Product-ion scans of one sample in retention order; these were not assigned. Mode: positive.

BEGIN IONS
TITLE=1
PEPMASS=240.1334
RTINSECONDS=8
85.041 48
106.034 6
127.086 82
149.019 7
155.122 5
177.059 4
180.976 10
198.084 7
223.114 8
240.135 100
END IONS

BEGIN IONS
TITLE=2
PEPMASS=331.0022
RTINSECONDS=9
91.055 27
98.983 100
98.993 30
150.026 39
176.989 59
177.001 31
252.995 78
254.992 21
314.151 28
330.997 60
END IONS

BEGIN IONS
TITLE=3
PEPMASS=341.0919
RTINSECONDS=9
152.061 18
181.059 5
194.874 4
194.931 1
220.945 13
236.972 3
258.969 2
296.867 2
296.981 15
341.095 100
END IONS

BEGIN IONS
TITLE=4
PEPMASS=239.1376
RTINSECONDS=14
84.082 5
105.034 10
110.023 7
127.050 13
152.070 7
155.049 9
163.073 15
170.084 7
197.087 19
239.138 100
END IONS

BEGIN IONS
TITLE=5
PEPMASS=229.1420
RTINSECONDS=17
95.959 15
98.973 29
127.948 25
158.067 19
168.870 19
168.974 59
169.099 19
187.136 100
201.083 16
211.120 19
END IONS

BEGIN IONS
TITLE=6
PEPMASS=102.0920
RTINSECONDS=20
58.067 2
60.045 100
60.081 8
74.096 1
END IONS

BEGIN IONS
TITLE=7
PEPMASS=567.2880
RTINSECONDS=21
155.069 35
173.080 35
217.106 63
389.180 23
433.208 52
477.233 18
549.771 21
550.338 12
558.772 19
567.286 100
END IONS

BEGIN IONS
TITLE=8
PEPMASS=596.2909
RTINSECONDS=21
155.070 8
173.079 14
217.107 18
345.151 9
389.183 16
433.205 25
498.237 29
561.252 32
579.260 17
596.289 100
END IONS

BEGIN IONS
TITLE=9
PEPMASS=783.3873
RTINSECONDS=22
155.067 59
217.105 71
292.875 33
294.866 35
332.891 34
433.205 38
532.249 32
587.280 100
765.277 33
774.856 36
END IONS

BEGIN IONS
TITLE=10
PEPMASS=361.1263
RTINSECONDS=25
114.895 3
120.964 3
136.941 3
136.975 20
263.041 4
278.901 4
278.953 16
279.039 3
316.959 14
361.126 100
END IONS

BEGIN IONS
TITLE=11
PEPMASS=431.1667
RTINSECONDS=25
136.940 27
166.950 1
234.915 28
251.101 1
286.987 1
332.892 31
332.976 1
333.160 1
371.107 1
431.166 100
END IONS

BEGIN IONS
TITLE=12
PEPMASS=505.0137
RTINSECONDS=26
151.122 1
172.974 1
187.099 10
210.868 1
267.069 1
282.944 1
285.076 3
395.045 14
505.013 100
END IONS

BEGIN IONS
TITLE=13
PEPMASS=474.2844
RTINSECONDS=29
88.076 2
88.113 52
387.175 1
474.284 100
END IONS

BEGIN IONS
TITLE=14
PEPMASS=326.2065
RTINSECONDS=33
88.113 14
219.180 6
266.145 11
284.117 9
309.197 10
309.223 12
326.207 100
END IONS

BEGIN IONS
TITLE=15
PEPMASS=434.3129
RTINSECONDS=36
59.062 8
119.085 28
120.089 21
121.092 6
135.080 13
136.083 8
283.145 6
389.183 5
417.217 100
434.310 76
END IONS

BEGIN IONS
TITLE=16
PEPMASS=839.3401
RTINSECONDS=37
425.133 23
453.165 100
463.364 23
464.365 26
839.343 18
END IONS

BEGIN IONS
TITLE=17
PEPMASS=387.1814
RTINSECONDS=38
93.069 2
105.070 58
121.065 7
175.014 20
231.077 4
267.124 4
275.067 6
331.128 54
369.163 2
387.184 100
END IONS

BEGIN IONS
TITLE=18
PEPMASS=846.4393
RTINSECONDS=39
119.085 11
135.080 3
281.136 3
295.115 2
415.207 100
432.235 47
846.438 35
END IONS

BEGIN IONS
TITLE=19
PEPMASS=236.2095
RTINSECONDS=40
58.068 8
59.071 3
86.098 100
87.101 65
END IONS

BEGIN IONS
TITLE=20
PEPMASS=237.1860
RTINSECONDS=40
58.068 2
59.073 1
86.098 26
87.101 22
88.104 6
98.978 2
158.993 1
159.031 1
163.047 1
237.187 100
END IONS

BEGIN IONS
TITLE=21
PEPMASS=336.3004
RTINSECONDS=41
60.083 1
86.097 12
102.127 18
235.180 100
336.296 3
END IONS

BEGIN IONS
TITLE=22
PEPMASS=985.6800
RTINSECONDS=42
235.181 82
235.204 4
610.385 5
610.435 100
925.626 6
985.667 2
END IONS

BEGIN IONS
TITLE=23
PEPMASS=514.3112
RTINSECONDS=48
83.084 2
100.113 14
119.085 7
135.080 3
268.191 1
281.137 2
295.114 1
415.209 13
415.244 1
514.313 100
END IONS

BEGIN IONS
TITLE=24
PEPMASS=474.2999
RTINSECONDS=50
88.113 21
100.114 6
129.053 4
211.129 6
229.147 5
388.201 4
439.247 4
457.224 16
457.282 21
474.297 100
END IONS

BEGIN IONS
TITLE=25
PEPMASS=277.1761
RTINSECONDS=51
98.976 100
137.058 14
152.074 11
157.016 67
158.995 23
165.076 12
189.159 8
217.038 34
221.115 27
235.167 21
END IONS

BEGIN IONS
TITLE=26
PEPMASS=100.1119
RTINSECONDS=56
53.042 5
55.057 100
58.065 3
58.071 3
59.063 2
83.087 75
100.113 83
END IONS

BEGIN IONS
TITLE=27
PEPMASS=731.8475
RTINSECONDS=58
172.975 10
174.972 4
282.942 3
284.944 8
392.908 2
394.909 10
396.909 5
604.852 1
714.819 100
731.854 13
END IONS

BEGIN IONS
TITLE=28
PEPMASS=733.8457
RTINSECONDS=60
172.976 9
174.974 5
284.943 6
286.940 4
394.910 7
396.909 11
616.172 9
674.218 4
716.820 100
733.845 24
END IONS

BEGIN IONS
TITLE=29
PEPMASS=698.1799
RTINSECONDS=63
521.145 13
521.175 3
550.187 2
579.147 4
594.167 18
638.157 100
656.182 9
698.176 53
END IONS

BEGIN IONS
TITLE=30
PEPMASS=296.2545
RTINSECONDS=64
57.074 4
127.083 6
149.023 100
184.019 6
195.122 8
205.090 12
223.097 4
279.162 30
279.225 11
296.255 27
END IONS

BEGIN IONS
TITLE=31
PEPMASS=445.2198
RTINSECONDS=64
59.057 21
59.064 28
220.971 14
262.951 59
265.146 74
333.098 100
END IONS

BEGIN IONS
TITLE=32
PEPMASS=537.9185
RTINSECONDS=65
57.037 1
93.011 3
98.982 1
98.988 3
202.972 7
208.956 11
318.923 30
520.892 100
520.933 2
537.917 11
END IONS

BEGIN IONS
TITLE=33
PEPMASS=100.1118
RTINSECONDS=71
53.042 6
53.049 2
54.895 1
55.057 100
58.067 5
67.055 4
83.087 72
100.114 87
END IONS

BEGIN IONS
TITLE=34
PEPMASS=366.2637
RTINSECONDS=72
88.113 100
223.102 6
265.130 2
279.102 10
282.168 4
303.253 3
348.280 5
349.266 4
349.286 2
366.262 27
END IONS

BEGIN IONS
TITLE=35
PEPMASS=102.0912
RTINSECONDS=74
58.070 1
60.047 100
60.084 9
61.068 1
74.098 2
102.093 67
END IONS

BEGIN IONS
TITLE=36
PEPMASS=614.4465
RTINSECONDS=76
227.199 47
227.232 2
359.272 5
496.139 4
553.406 2
555.165 10
555.190 2
597.413 24
612.492 1
614.448 100
END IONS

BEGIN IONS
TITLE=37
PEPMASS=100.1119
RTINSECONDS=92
53.041 4
53.054 1
55.057 94
55.081 1
58.068 6
67.054 1
83.086 90
100.114 100
END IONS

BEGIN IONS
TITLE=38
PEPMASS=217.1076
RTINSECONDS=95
54.990 7
98.975 100
111.042 16
155.070 14
156.932 10
157.016 61
173.079 12
175.995 9
200.103 6
217.105 77
END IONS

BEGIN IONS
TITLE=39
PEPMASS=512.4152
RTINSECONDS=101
89.060 4
133.085 5
184.072 37
185.076 19
186.075 12
327.202 24
452.165 5
494.349 5
495.393 26
512.413 100
END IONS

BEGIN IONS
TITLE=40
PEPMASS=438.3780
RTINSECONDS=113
133.085 16
177.107 8
239.150 40
256.965 8
266.283 8
378.156 12
403.310 9
420.293 9
421.346 100
438.378 76
END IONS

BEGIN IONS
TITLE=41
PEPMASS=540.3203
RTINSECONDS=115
104.109 24
203.022 21
262.080 9
327.203 5
435.164 11
436.177 19
482.363 20
532.337 42
540.325 100
END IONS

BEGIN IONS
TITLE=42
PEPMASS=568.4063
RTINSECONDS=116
104.107 2
184.073 10
492.344 6
510.356 100
568.409 12
END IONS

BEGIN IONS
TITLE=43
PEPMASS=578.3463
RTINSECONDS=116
88.112 25
104.108 5
184.069 7
435.172 9
445.193 8
496.751 11
496.789 4
529.340 14
548.302 19
578.344 100
END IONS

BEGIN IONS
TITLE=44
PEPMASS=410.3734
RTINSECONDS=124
59.062 45
132.141 3
149.021 5
151.073 3
239.139 4
352.324 5
375.246 6
393.311 3
393.343 11
410.374 100
END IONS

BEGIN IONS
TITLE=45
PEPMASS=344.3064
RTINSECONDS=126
58.069 3
98.984 10
174.991 9
215.025 4
251.000 11
251.049 2
268.299 14
327.010 18
327.077 64
344.309 100
END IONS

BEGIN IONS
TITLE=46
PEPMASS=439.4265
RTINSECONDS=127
88.113 53
89.057 7
149.131 4
214.951 6
239.146 14
240.156 4
319.198 5
352.319 10
422.358 41
439.424 100
END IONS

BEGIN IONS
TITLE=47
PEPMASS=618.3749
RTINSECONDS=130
88.113 16
454.221 4
500.155 5
531.276 2
545.157 2
557.156 2
558.169 5
558.263 2
559.168 31
618.378 100
END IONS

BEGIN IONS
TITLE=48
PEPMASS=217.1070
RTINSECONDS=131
55.057 15
74.933 11
83.051 9
98.976 100
129.069 6
155.071 16
157.019 27
173.079 34
182.183 7
217.103 91
END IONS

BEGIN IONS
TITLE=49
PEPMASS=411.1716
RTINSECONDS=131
310.169 79
310.199 3
327.080 82
349.137 3
351.193 24
351.227 3
369.120 25
369.136 12
370.210 8
411.172 100
END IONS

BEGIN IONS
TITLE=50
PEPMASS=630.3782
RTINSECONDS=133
100.112 4
119.084 5
268.299 2
377.101 2
397.193 2
397.206 3
518.275 2
531.276 21
589.384 2
630.378 100
END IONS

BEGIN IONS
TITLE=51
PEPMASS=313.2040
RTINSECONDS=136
91.055 81
91.071 12
121.023 4
121.030 2
149.021 100
205.084 26
239.086 5
271.967 7
295.191 74
296.182 2
END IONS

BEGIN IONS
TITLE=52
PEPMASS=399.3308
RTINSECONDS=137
199.072 22
279.215 100
295.210 12
299.164 57
321.231 12
338.967 8
339.236 26
339.261 8
339.277 13
381.310 16
END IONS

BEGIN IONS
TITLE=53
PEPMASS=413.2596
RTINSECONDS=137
100.113 15
295.193 100
295.209 21
301.152 17
312.175 15
324.321 18
353.150 57
353.241 18
END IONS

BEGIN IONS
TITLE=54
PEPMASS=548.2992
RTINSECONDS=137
119.086 73
133.062 10
263.121 22
397.200 6
401.229 11
489.279 12
513.355 25
531.274 100
531.289 13
548.297 26
END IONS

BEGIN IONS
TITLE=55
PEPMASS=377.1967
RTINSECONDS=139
214.954 5
256.150 1
256.964 100
274.979 2
295.198 4
317.025 5
317.199 3
336.226 1
355.138 1
377.199 48
END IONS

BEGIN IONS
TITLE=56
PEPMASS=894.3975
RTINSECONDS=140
594.167 13
615.156 4
616.165 8
638.159 99
656.180 4
894.397 100
END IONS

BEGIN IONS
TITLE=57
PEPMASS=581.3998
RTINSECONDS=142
125.001 5
133.085 6
169.022 6
477.201 8
494.302 9
521.248 10
564.375 8
572.887 100
573.381 8
581.393 54
END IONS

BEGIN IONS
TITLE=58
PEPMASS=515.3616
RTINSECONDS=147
89.061 10
124.998 7
345.129 9
389.164 10
428.257 22
433.172 12
455.150 16
498.333 26
506.847 100
515.362 86
END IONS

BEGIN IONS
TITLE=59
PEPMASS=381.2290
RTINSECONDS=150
154.932 4
172.943 11
214.990 4
258.980 3
260.958 8
298.956 6
320.987 4
321.208 100
322.212 5
381.232 11
END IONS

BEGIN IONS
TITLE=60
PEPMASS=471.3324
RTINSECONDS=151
125.002 12
133.085 12
229.224 13
310.211 11
370.227 11
384.227 11
411.275 10
454.314 20
462.821 100
471.332 72
END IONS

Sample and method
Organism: Homo sapiens
Study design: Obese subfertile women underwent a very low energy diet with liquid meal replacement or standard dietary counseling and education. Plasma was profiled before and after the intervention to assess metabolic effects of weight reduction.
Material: plasma
Dataset: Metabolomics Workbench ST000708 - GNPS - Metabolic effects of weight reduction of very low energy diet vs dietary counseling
